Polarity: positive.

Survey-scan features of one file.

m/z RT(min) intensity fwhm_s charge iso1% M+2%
788.615 7.58 2.6e4 38 - - -
327.217 7.58 2.5e4 3 1 32 -
669.415 7.58 1.7e4 5 1 38 -
207.137 7.58 1.6e4 3 1 13 -
605.549 7.58 1.3e4 33 - - -
687.388 7.58 1.2e4 3 1 45 44
217.158 7.58 9.4e3 2 - - -
223.170 7.58 8.4e3 3 - - -
115.053 7.58 8.3e3 3 - - -
128.061 7.58 8.1e3 3 - - -
802.534 7.58 7.2e3 3 - - -
812.606 7.58 7.1e3 3 - - -
739.391 7.58 6.9e3 3 - - -
813.682 7.58 6.9e3 34 1 58 -
365.159 7.58 6.7e3 4 - - -
628.541 7.58 6.4e3 4 - - -
209.153 7.58 6.1e3 3 - - -
675.431 7.58 6.0e3 3 - - -
629.547 7.58 5.7e3 26 1 32 -
171.116 7.58 5.4e3 3 - - -
91.054 7.58 5.2e3 4 - - -
421.268 7.58 5.1e3 12 - - -
189.124 7.58 5.0e3 3 - - -
346.271 7.58 4.7e3 3 - - -
151.149 7.58 4.6e3 3 - - -
167.106 7.58 4.5e3 3 - - -
163.149 7.58 4.4e3 4 - - -
105.069 7.58 4.2e3 3 - - -
383.201 7.58 4.2e3 2 - - -
129.068 7.58 4.1e3 3 - - -
117.068 7.58 4.0e3 3 - - -
193.121 7.58 3.8e3 4 - - -
137.131 7.58 3.7e3 3 - - -
119.085 7.58 3.5e3 4 - - -
851.552 7.58 3.5e3 4 - - -
712.450 7.58 3.4e3 3 - - -
359.165 7.59 2.2e4 4 - - -
762.590 7.59 1.9e4 6 - - -
794.588 7.59 1.1e4 5 - - -
203.179 7.59 8.1e3 3 - - -
411.182 7.59 7.3e3 5 1 24 -
131.085 7.59 6.8e3 3 - - -
135.117 7.59 6.6e3 4 - - -
249.185 7.59 6.6e3 4 - - -
177.163 7.59 6.5e3 3 - - -
872.533 7.59 5.9e3 4 1 44 -
191.180 7.59 5.4e3 3 - - -
121.100 7.59 5.2e3 3 - - -
358.166 7.59 4.9e3 3 - - -
466.327 7.59 4.5e3 6 - - -
175.147 7.59 4.4e3 3 - - -
145.101 7.59 4.0e3 3 - - -
734.564 7.59 3.9e3 10 - - -
876.570 7.59 3.8e3 4 - - -
417.199 7.59 4.9e3 4 - - -
753.530 7.59 4.1e3 5 - - -
480.346 7.60 2.6e4 3 1 22 -
502.327 7.60 5.9e3 5 1 32 -
399.256 7.60 3.9e3 8 - - -
613.474 7.60 5.2e3 3 - - -
371.264 7.61 5.1e3 3 - - -
283.282 7.61 5.6e3 6 - - -
425.286 7.62 1.5e4 3 - - -
538.341 7.62 6.2e3 10 - - -
218.151 7.62 3.8e3 4 - - -
237.222 7.62 1.8e4 3 - - -
352.180 7.63 4.2e3 2 - - -
311.149 7.63 4.1e3 2 - - -
547.473 7.64 6.5e3 21 - - -
149.082 7.64 4.6e3 3 - - -
353.234 7.65 3.8e3 2 - - -
387.182 7.65 2.6e4 3 1 20 33
369.210 7.65 1.7e4 2 1 22 -
174.127 7.65 5.4e3 3 - - -
247.167 7.65 4.6e3 3 - - -
751.405 7.65 3.9e3 3 - - -
385.180 7.66 5.1e3 4 - - -
546.482 7.67 8.3e3 4 - - -
874.549 7.67 5.8e3 4 - - -
909.541 7.67 4.3e3 44 - - -
218.148 7.67 4.1e3 4 - - -
689.398 7.67 3.9e3 3 - - -
757.390 7.67 3.6e3 2 - - -
705.583 7.68 2.5e4 42 - - -
118.065 7.68 2.5e4 92 - - -
361.234 7.68 1.8e4 49 - - -
343.287 7.68 1.5e4 11 2 46 -
872.532 7.68 1.4e4 4 1 54 -
547.474 7.68 1.1e4 12 - - -
573.486 7.68 1.0e4 24 1 43 -
546.488 7.68 8.3e3 5 - - -
259.242 7.68 6.4e3 3 - - -
521.454 7.68 6.4e3 19 1 40 -
121.101 7.68 5.7e3 3 - - -
91.054 7.68 5.6e3 3 - - -
181.160 7.68 5.0e3 3 - - -
601.513 7.68 4.8e3 14 - - -
625.517 7.68 4.8e3 25 1 46 -
709.493 7.68 4.6e3 31 - - -
498.450 7.68 4.3e3 2 - - -
334.167 7.68 4.0e3 2 - - -
466.333 7.68 3.5e3 5 - - -
177.163 7.68 3.4e3 3 - - -
559.393 7.68 3.4e3 3 - - -
794.573 7.68 2.6e4 3 1 32 -
850.551 7.68 2.6e4 4 1 37 17
780.831 7.68 1.9e4 3 - - -
627.533 7.68 1.8e4 31 1 40 -
854.562 7.68 1.8e4 3 1 39 43
790.558 7.68 1.7e4 4 1 40 -
175.148 7.68 1.6e4 3 1 13 -
189.164 7.68 1.4e4 3 - - -
161.132 7.68 1.4e4 3 - - -
723.494 7.68 1.3e4 3 - - -
169.026 7.68 1.3e4 8 - - -
820.520 7.68 1.3e4 4 1 41 45
603.532 7.68 1.2e4 29 1 41 -
744.590 7.68 1.2e4 28 1 43 81
193.158 7.68 1.2e4 3 - - -
149.132 7.68 1.1e4 3 - - -
163.148 7.68 1.1e4 3 - - -
741.533 7.68 1.1e4 4 - - -
147.116 7.68 1.1e4 3 - - -
724.516 7.68 1.1e4 4 - - -
179.142 7.68 1.0e4 3 - - -
133.100 7.68 1.0e4 3 - - -
207.174 7.68 1.0e4 3 1 21 -
437.191 7.68 1.0e4 5 - - -
789.621 7.68 9.9e3 37 - - -
344.239 7.68 9.9e3 3 1 31 -
730.538 7.68 9.9e3 37 - - -
537.216 7.68 9.6e3 3 - - -
577.519 7.68 9.1e3 19 1 44 -
770.608 7.68 8.3e3 10 1 42 -
876.558 7.68 8.1e3 3 - - -
774.539 7.68 8.0e3 3 1 30 -
793.557 7.68 7.8e3 4 - - -
818.592 7.68 7.8e3 3 - - -
261.130 7.68 7.7e3 18 - - -
745.477 7.68 7.7e3 4 - - -
360.219 7.68 7.6e3 3 - - -
465.237 7.68 7.3e3 3 - - -
341.161 7.68 7.1e3 4 - - -
105.069 7.68 7.0e3 3 - - -
543.476 7.68 6.9e3 3 1 47 -
846.525 7.68 6.8e3 4 - - -
165.126 7.68 6.7e3 3 - - -
461.191 7.68 6.4e3 3 - - -
376.320 7.68 6.2e3 2 - - -
575.497 7.68 6.0e3 23 - - -
606.553 7.68 5.4e3 31 - - -
561.444 7.68 4.7e3 6 1 48 -
711.546 7.68 4.5e3 3 - - -
565.312 7.68 4.4e3 12 - - -
167.142 7.68 4.3e3 3 - - -
771.497 7.68 3.8e3 3 - - -
321.225 7.68 3.8e3 3 - - -
481.269 7.68 3.7e3 2 - - -
335.165 7.69 2.6e4 4 1 23 -
816.582 7.69 2.0e4 3 1 35 -
792.584 7.69 1.9e4 3 - - -
725.830 7.69 1.7e4 3 - - -
666.478 7.69 1.4e4 3 1 38 -
393.200 7.69 1.4e4 3 - - -
613.478 7.69 1.4e4 21 1 50 14
707.374 7.69 1.3e4 3 - - -
804.839 7.69 1.3e4 3 - - -
835.661 7.69 1.3e4 3 - - -
796.513 7.69 1.3e4 4 1 39 -
639.388 7.69 1.2e4 3 1 35 -
764.547 7.69 1.1e4 3 1 35 -
437.198 7.69 9.6e3 5 - - -
587.463 7.69 8.9e3 24 1 52 -
876.569 7.69 8.9e3 4 1 44 34
742.555 7.69 8.1e3 3 1 47 -
135.116 7.69 7.9e3 3 - - -
221.227 7.69 7.8e3 3 - - -
614.473 7.69 7.2e3 3 1 28 -
203.179 7.69 7.0e3 4 - - -
119.085 7.69 6.9e3 3 - - -
583.320 7.69 6.8e3 10 1 31 -
303.217 7.69 6.5e3 3 - - -
463.214 7.69 6.2e3 5 - - -
485.199 7.69 6.1e3 4 - - -
109.101 7.69 6.0e3 3 - - -
709.366 7.69 5.4e3 3 - - -
371.366 7.69 5.1e3 9 - - -
641.375 7.69 5.0e3 5 1 41 -
941.610 7.69 4.8e3 2 1 61 48
748.523 7.69 4.8e3 3 - - -
824.532 7.69 4.7e3 3 - - -
711.532 7.69 4.1e3 2 - - -
775.359 7.69 4.1e3 3 - - -
95.086 7.69 4.1e3 4 - - -
808.870 7.69 3.9e3 3 - - -
783.069 7.69 3.8e3 3 - - -
751.536 7.69 3.7e3 3 - - -
749.513 7.69 3.6e3 3 - - -
896.530 7.69 3.4e3 3 - - -
762.602 7.69 1.8e4 5 1 15 -
